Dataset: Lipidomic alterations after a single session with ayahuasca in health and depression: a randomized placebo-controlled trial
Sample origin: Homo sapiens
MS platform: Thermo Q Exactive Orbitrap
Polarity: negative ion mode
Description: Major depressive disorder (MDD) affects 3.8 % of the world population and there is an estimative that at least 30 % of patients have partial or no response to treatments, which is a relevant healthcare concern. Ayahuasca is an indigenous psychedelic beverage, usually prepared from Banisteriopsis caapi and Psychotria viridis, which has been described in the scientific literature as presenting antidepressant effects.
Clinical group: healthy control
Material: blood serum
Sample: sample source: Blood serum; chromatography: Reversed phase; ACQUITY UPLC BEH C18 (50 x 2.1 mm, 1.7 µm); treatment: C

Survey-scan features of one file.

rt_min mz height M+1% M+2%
8.91 441.0190 1.5e5 - -
8.91 225.1131 1.3e5 - -
8.93 199.1339 2.1e5 - -
8.93 183.0331 2.0e5 - -
8.93 313.2385 1.5e5 - -
8.93 663.5290 1.3e5 - -
8.93 202.9967 1.3e5 - -
8.93 145.0869 1.2e5 - -
8.94 521.2773 3.0e5 - -
8.94 548.2584 2.1e5 - -
8.94 301.1293 1.4e5 - -
8.94 126.9871 1.2e5 - -
8.94 407.1869 1.1e5 - -
8.94 139.0228 9.8e4 - -
8.95 621.2617 2.6e5 - -
8.95 605.2515 2.1e5 - -
8.95 794.5691 2.0e5 - -
8.95 407.2937 1.8e5 - -
8.95 460.3307 1.8e5 - -
8.95 217.1080 1.8e5 - -
8.95 364.9856 1.7e5 - -
8.95 173.1182 1.5e5 - -
8.96 217.0136 3.4e5 - -
8.96 691.5601 2.7e5 - -
8.96 217.0881 1.9e5 - -
8.96 329.1605 1.4e5 - -
8.96 276.9315 1.4e5 - -
8.98 442.9796 2.0e5 - -
8.98 264.9464 1.2e5 - -
8.98 149.0094 1.2e5 - -
8.99 586.3338 2.2e5 - -
8.99 529.2691 2.0e5 - -
8.99 271.2282 1.8e5 - -
8.99 176.9810 1.8e5 - -
8.99 301.0109 1.4e5 - -
8.99 209.0672 1.2e5 - -
8.99 227.1289 1.1e5 - -
9.00 519.3493 2.5e5 - -
9.00 532.2869 2.0e5 - -
9.00 689.3633 1.9e5 - -
9.00 259.1554 1.7e5 - -
9.00 241.1446 1.6e5 - -
9.00 717.4625 1.5e5 - -
9.00 224.0234 1.5e5 - -
9.00 913.5569 1.4e5 - -
9.00 445.2436 1.4e5 - -
9.00 255.9487 1.3e5 - -
9.00 403.2332 1.3e5 - -
9.01 855.5914 2.9e5 - -
9.01 616.2722 2.5e5 - -
9.01 694.2480 2.4e5 - -
9.01 625.2870 2.0e5 - -
9.01 415.2330 1.9e5 - -
9.01 298.2470 1.7e5 - -
9.01 516.9346 1.6e5 - -
9.01 357.1918 1.6e5 - -
9.01 703.4451 1.4e5 - -
9.01 694.3017 1.3e5 - -
9.01 116.4532 1.2e5 - -
9.01 163.0401 1.1e5 - -
9.02 563.2756 2.7e5 - -
9.02 741.2964 2.3e5 - -
9.02 336.9644 2.2e5 - -
9.02 201.0769 2.1e5 - -
9.04 202.0295 3.2e5 - -
9.04 766.2873 2.2e5 - -
9.04 291.0077 1.7e5 - -
9.04 255.1239 1.3e5 - -
9.04 300.2626 1.2e5 - -
9.05 141.0223 3.2e5 - -
9.05 215.1288 1.9e5 - -
9.05 300.0809 1.9e5 - -
9.05 329.1604 1.7e5 - -
9.05 173.0819 1.5e5 - -
9.05 229.1077 1.3e5 - -
9.06 647.5112 2.0e5 - -
9.06 199.1340 1.5e5 - -
9.06 171.0200 1.0e5 - -
9.07 217.0131 3.8e5 - -
9.07 172.1424 2.7e5 - -
9.07 684.5970 2.4e5 - -
9.07 549.2952 2.1e5 - -
9.07 853.5349 2.0e5 - -
9.07 257.1395 1.9e5 - -
9.07 434.8605 1.8e5 - -
9.07 408.2864 1.6e5 - -
9.07 125.0971 1.6e5 - -
9.07 509.3158 1.4e5 - -
9.08 215.0100 2.3e5 - -
9.08 522.2385 1.9e5 - -
9.08 794.5692 1.5e5 - -
9.08 407.1867 1.5e5 - -
9.11 137.0273 3.9e5 - -
9.11 466.3374 2.9e5 - -
9.11 327.2540 1.8e5 - -
9.11 256.9460 1.6e5 - -
9.11 454.9812 1.2e5 - -
9.11 345.2282 9.8e4 - -
9.12 525.3095 2.6e5 - -
9.12 377.0036 2.5e5 - -
